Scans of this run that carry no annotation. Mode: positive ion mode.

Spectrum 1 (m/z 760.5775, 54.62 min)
183.9841 100
184.9999 10
700.5319 18
701.5280 12

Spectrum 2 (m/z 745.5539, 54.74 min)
184.0729 100
185.0766 14
562.4810 13

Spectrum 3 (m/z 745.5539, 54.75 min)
184.0226 66
184.9455 11
478.3980 10
562.5412 27
604.6411 11
685.6926 4
686.5725 100
703.5591 9

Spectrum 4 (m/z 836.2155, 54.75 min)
184.0060 100
185.0573 14
266.9990 8
281.0268 5
341.0356 10
342.1032 6
342.9783 8
355.0430 22
356.0485 10
357.0921 14
371.0452 27
372.0580 13
373.0657 21
429.0810 17
430.1152 11
431.1379 22
445.1235 23
446.1169 10
447.1045 29
650.7894 4
651.5833 67
734.6136 11
776.6304 5
817.6071 5

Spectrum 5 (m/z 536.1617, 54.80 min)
147.0655 5
149.0447 63
167.0552 13
184.0731 4
221.0840 13
223.0632 10
225.0428 5
239.0946 6
281.0510 84
299.0616 100
326.9652 8
341.0175 11
344.9760 30
359.0282 16
415.0364 36

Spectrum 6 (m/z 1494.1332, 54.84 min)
734.6212 97
735.6473 14
736.6379 6
748.6443 14
758.6395 10
759.6230 14
760.6257 100
774.6703 15
917.6958 6
943.7164 6
1435.1642 7

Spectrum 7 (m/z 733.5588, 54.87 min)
184.0848 100
185.1376 24
292.3190 7
674.3481 6

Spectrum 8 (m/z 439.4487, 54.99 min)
141.0436 5
156.9352 5
162.1335 6
164.0201 21
169.0578 13
183.1898 8
213.0633 4
219.1826 8
232.9706 15
284.3453 5
293.2127 7
298.3161 9
304.3331 5
324.2706 15
325.2282 22
326.9327 7
340.3799 34
367.3686 7
379.2475 5
380.3597 6
382.3030 14
394.4611 8
395.2523 9
411.3496 5
421.3326 100
422.3445 33
423.0290 6
431.3609 9

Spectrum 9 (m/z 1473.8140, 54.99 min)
734.6791 14
735.8282 63
736.6278 88
737.6844 100
738.5906 67
739.6305 18
740.6245 5
748.9277 5
750.4365 9
751.6766 18
752.7578 5
919.5835 7
920.9404 9
921.8824 7
922.8912 5
1414.0508 8
1415.2500 5

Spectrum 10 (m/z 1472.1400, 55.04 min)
124.9997 5
184.0731 100
185.0767 22
186.0775 11

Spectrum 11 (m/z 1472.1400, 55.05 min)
734.6331 25
735.6282 72
736.6208 100
737.5995 72
738.6023 24
748.5872 4
749.6075 11
750.6588 15
751.6368 12
752.6307 5
919.7147 5
920.6704 7
1413.1718 8

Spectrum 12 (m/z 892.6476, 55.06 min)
184.1163 9
456.3625 32
562.2889 9
564.4558 12
610.5441 7
651.6884 9
653.4404 8
662.8921 11
674.5955 25
697.0858 8
705.6482 8
707.7052 100
709.5204 14
727.2397 15
735.8474 9
736.7095 8
748.5187 15
756.6045 16
764.7577 7
805.4037 10
829.7378 9
832.6289 10
833.6943 25
834.6963 58
836.6553 9
847.8005 7
874.7446 72
875.7500 10

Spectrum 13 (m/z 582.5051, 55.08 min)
263.2294 8
283.2919 5
285.2008 100
311.2129 11
337.2243 64
547.4837 100
564.5266 12
565.4758 54

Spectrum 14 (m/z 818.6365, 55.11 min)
184.0206 27
633.6738 9
677.6077 68
758.6096 12
759.5967 17
760.6655 100

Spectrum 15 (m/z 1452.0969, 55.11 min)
692.6516 5
716.7949 4
717.6240 15
718.6486 100
732.7161 9
734.7313 64
735.7609 18
748.7608 13
917.7618 5
1393.3260 8

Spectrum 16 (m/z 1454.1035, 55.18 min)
718.7180 33
719.7220 28
720.7222 86
722.3314 7
732.8425 5
734.6304 100
735.6084 18
736.7879 15
748.7275 5
749.8562 4
917.8486 16
1396.2461 6

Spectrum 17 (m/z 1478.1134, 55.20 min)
718.6809 13
719.6914 16
734.6326 68
735.6758 54
743.6416 6
744.6719 100
745.6592 87
746.6787 7
748.7902 16
749.7400 17
758.6831 6
759.7802 10
760.6698 5
761.6802 9
917.8737 7
918.8397 9
1420.3270 5

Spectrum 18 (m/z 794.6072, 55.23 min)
184.0420 21
651.6307 5
652.6746 16
653.6039 100
654.3440 5

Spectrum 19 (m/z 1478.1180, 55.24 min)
718.6632 25
734.6469 53
735.6571 8
743.7546 10
744.6622 100
748.6505 13
758.6907 11
760.6967 15
774.7653 4
917.7950 8
1419.1807 6

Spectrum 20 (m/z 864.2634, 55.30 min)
266.9875 6
281.0475 19
341.0446 9
355.0768 100
371.0963 19
429.1004 26
445.1627 22
503.1305 34
519.2560 5
577.0649 24
593.2047 7
782.7023 11
799.2737 5
814.6710 19
815.3092 87
829.2472 31

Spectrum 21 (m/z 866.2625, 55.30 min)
267.0245 4
281.0972 9
283.1045 4
341.1036 5
355.0962 38
356.0812 25
357.1034 29
371.2210 7
373.2925 7
429.2587 9
431.1080 10
445.1941 10
446.1581 7
447.1351 10
503.1977 7
504.2326 6
505.1244 12
577.2719 4
579.2605 11
801.0397 4
815.5920 7
817.2024 100
831.2277 26

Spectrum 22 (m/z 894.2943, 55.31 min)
267.0275 8
281.1175 22
282.0438 9
283.0803 5
341.1443 8
343.0762 12
355.1722 100
356.0756 34
357.0667 62
371.2069 17
372.1817 13
373.1874 13
429.2479 23
430.2543 12
431.1718 22
444.9209 11
446.3635 12
447.2176 17
503.2197 22
504.2409 14
505.1474 31
576.8438 6
577.6671 7
579.2343 16
595.2202 8
816.1584 19
817.2673 79
831.2772 29

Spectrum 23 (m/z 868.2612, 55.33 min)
281.0941 5
283.1408 4
355.0675 19
356.1016 22
357.0449 39
358.0745 16
359.0262 11
371.1803 4
372.1009 5
373.1270 11
374.1287 4
430.0708 6
431.1553 10
447.1903 12
448.1971 6
449.2002 6
504.1631 4
505.1685 15
506.1366 6
507.1272 8
521.2603 6
579.2035 7
580.1746 6
581.1702 11
818.2729 17
819.2223 100
833.2505 30

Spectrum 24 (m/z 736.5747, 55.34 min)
184.0731 100
185.0767 25
186.0774 10

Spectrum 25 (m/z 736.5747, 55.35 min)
184.0353 100
185.0175 31
186.0146 13

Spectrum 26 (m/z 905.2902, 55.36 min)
238.9999 12
294.1334 18
331.0803 12
353.1421 10
547.5839 20
572.6292 24
635.5817 36
638.0747 48
648.5399 12
671.5813 13
719.6486 43
721.6442 26
733.9229 13
771.5884 20
775.7876 20
825.7867 13
833.4545 12
841.8055 34
844.5515 34
845.7998 34
847.0012 32
854.2163 13
859.4525 17
860.7185 100
861.6088 19
872.8544 14
886.6862 100
887.6271 97

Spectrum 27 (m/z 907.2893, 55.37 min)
184.0926 14
231.2496 17
341.1340 21
356.0023 21
429.1136 84
430.1941 60
504.1913 10
537.5483 15
562.8914 11
635.4557 11
637.1122 15
700.3778 13
725.6823 13
740.4558 14
756.4919 15
757.7321 12
764.6506 29
778.6021 11
825.7098 15
835.5720 13
843.7487 10
847.7246 39
851.7017 32
858.4083 13
862.6454 11
871.3732 24
888.7996 18
889.8606 100

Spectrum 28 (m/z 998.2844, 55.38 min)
267.0327 5
281.0384 23
341.0822 13
355.0978 39
371.0895 17
429.1100 66
445.1985 15
503.1529 49
519.2579 4
725.0973 5
946.9467 4
962.1125 10
963.2137 100
979.7703 4
980.8898 4

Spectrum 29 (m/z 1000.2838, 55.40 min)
281.1428 22
282.0818 5
283.0664 4
341.0158 5
343.0422 5
355.1083 15
356.0871 11
357.1237 12
371.1849 17
372.1997 7
429.1238 35
430.1566 13
431.0905 14
445.2136 10
503.1388 10
504.3110 8
505.2260 20
949.1609 5
963.2152 5
964.4475 19
965.3354 100

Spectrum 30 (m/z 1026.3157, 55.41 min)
250.9668 4
267.1047 10
281.0515 61
325.0728 6
341.0884 38
355.0434 60
371.1369 35
429.2038 96
445.1927 31
503.1154 100
503.9037 6
519.2413 10
961.7128 5
963.3289 55

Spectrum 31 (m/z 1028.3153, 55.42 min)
249.1227 14
267.0516 31
281.0574 47
282.0906 26
283.2235 16
341.0259 35
342.0091 19
343.0340 20
355.1209 54
356.1324 23
357.0192 18
371.1387 55
372.1499 45
373.2192 47
429.0064 65
430.1155 53
431.0758 72
445.1894 40
447.0688 17
503.1955 66
504.1234 67
505.2375 52
519.4036 16
579.1959 11
817.3745 11
965.1030 100
968.6265 18
969.8646 14

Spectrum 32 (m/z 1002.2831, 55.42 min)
268.1045 4
281.1462 8
343.1329 6
356.1824 7
357.1308 11
358.1030 4
373.2353 5
429.2276 9
430.2083 11
431.2502 25
432.2113 13
447.2452 7
503.0004 9
504.1889 7
505.3197 11
506.2917 7
507.1999 10
760.8792 5
966.1525 6
967.2723 100

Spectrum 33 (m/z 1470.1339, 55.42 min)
734.6475 56
735.6425 100
736.6415 58
748.7080 8
749.6500 14
750.6962 10
918.7944 5
919.6829 5
1411.3151 4

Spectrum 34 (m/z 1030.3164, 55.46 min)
254.8694 10
281.0859 39
282.0973 18
283.2665 23
285.2014 14
341.0487 17
342.2323 18
343.0135 12
355.1595 20
356.1763 30
357.1505 43
359.2976 14
371.1863 18
373.2648 20
374.2127 14
429.1838 35
430.1924 26
431.2125 71
432.0529 18
445.2524 17
446.1673 10
447.1566 13
448.1267 13
504.3713 20
505.2679 45
506.1308 15
507.1246 17
967.2289 100

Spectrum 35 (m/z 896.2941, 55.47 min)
269.0179 17
281.0865 17
282.2818 13
283.1107 16
355.1185 60
356.1189 67
357.0748 100
358.1165 47
359.1409 18
373.2055 13
375.1237 12
430.2377 12
431.2133 14
432.3044 12
447.4751 24
448.4620 15
505.2297 18
506.1099 9
507.2010 32
523.3466 16
580.2546 13
581.2898 12
818.3612 21
819.3306 87
832.7783 13
833.4137 35
836.5963 11
878.7520 15

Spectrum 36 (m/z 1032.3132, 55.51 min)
252.0477 25
270.1321 21
281.0722 26
282.0414 78
283.1453 56
284.0692 37
285.1994 48
329.0455 26
341.1291 26
342.1660 28
343.2770 50
355.1938 32
357.1545 74
358.1736 37
359.2206 40
373.0850 40
374.2296 33
431.1168 85
432.1384 41
433.1044 21
505.2187 98
506.2192 61
507.1415 95
508.1481 75
509.2573 32
969.4167 100
1005.6893 23
1014.0397 37

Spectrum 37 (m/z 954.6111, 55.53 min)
346.3402 16
370.2486 30
429.1756 22
496.5317 20
507.4219 23
595.8893 18
600.5946 24
601.4248 21
612.5472 18
617.7993 19
620.2708 22
649.6543 19
653.7976 20
690.8046 21
698.7759 25
711.7230 16
734.6855 41
760.6440 25
762.6614 18
779.5364 17
830.4950 19
855.5439 21
894.5624 31
895.7314 42
913.6378 16
935.6573 21
936.9238 100
937.9451 29

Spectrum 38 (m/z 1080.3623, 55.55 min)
321.3748 16
429.1108 25
452.2000 35
478.3779 20
562.6171 16
564.5557 21
672.3765 20
752.5873 18
798.6476 34
802.4795 16
808.6099 41
819.3868 51
824.4974 29
853.9061 16
854.6429 22
894.7767 49
902.8048 21
917.8896 18
973.6079 48
982.0393 17
988.4908 28
998.9988 18
1002.1375 20
1024.5066 18
1050.1732 48
1062.0026 100
1063.0513 19
1063.8329 30

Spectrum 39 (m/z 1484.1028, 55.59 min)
650.6122 5
691.9631 7
723.7203 6
734.5530 100
735.7288 50
740.5844 10
748.6492 41
749.6742 43
750.6130 87
753.8375 14
760.5767 6
762.6366 7
763.6802 29
764.5565 13
766.5540 19
778.6100 11
907.7594 21
929.6666 21
1041.8589 7
1219.0042 11
1227.1849 10
1406.7931 6
1425.2687 20

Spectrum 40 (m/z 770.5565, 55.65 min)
184.0128 20
627.5763 7
628.6266 13
629.5850 100

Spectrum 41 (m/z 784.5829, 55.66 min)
184.0262 31
600.5667 15
601.5610 8
723.6453 9
724.5826 100
725.5078 53

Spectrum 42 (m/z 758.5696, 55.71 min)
184.0155 100
184.8835 5
574.5790 6
575.5651 4
697.6453 6
698.5845 43
699.5239 43

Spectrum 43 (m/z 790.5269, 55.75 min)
184.0673 6
605.6505 28
649.6069 100
650.2674 4
667.6520 7
731.6205 5
747.5802 98

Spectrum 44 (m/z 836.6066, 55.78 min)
184.0436 100
185.0139 13
651.5944 11

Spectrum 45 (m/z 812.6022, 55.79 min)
184.0144 100
185.0074 19
812.5972 11

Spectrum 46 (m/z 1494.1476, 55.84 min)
734.6201 96
748.6377 13
760.6427 100
774.6443 14
917.6812 5
943.6844 7
1435.1879 5

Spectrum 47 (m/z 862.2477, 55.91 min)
184.0262 100
185.1402 7
266.9960 13
281.1404 9
341.0533 19
355.0955 24
371.1374 43
429.1298 34
445.1289 42
447.0398 8
519.1765 12
630.7020 4
655.6988 5
801.6484 5
802.6915 6
803.6655 5
843.6997 15
844.5179 16

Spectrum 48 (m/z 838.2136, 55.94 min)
184.0021 100
184.9754 22
340.9868 12
342.9982 17
355.1074 15
356.0571 12
357.0419 26
358.0775 12
371.0500 27
372.1452 19
373.0516 39
374.1219 18
375.1074 13
429.1630 10
430.1201 14
431.0552 33
432.1035 21
433.0623 16
445.1592 13
446.1060 12
447.0982 49
448.1190 24
449.1208 25
521.1561 11
523.1600 11
652.5958 22
653.5828 59
756.6001 10

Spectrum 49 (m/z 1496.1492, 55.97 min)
734.6727 61
735.6602 100
736.6399 51
748.6693 10
749.6802 13
750.7041 8
760.6605 61
761.6852 99
762.6765 63
774.6395 9
775.6903 16
776.7634 7
918.7267 6
919.7876 4
944.7700 4
945.8027 5
1437.2714 9

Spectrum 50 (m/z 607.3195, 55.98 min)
223.0666 25
224.0310 14
241.0780 32
242.0794 22
243.1090 11
271.2363 15
272.2164 24
273.1885 16
279.1282 79
280.1453 93
281.1438 35
297.1464 29
298.1450 35
299.1288 13
335.1869 35
336.2272 61
337.2204 42
343.0914 12
344.1133 14
354.2209 18
355.2091 13
400.1758 14
438.1919 12
493.2638 15
494.2593 63
495.2463 48
550.3295 65
551.3351 100

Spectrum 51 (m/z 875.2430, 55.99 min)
123.9339 5
152.1562 5
183.8810 6
184.0729 100
185.0769 13
196.0150 5
196.2145 5
222.0495 9
230.2394 5
279.7334 5
292.1302 22
436.8430 5
475.3775 6
584.7485 6
630.6580 5
744.2060 5
760.5643 6

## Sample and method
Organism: Mus musculus
Mass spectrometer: LTQ Orbitrap Velos Pro
Preparation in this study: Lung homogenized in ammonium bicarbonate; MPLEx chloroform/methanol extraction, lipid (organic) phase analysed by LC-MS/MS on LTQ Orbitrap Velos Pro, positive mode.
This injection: method: lipidomics LC-MS/MS positive mode, LTQ Orbitrap Velos Pro; time: 2 days; material: lung
Title: Mouse lung lipidomics response to a wild type infectious clone of H7N9 Influenza virus and mutants
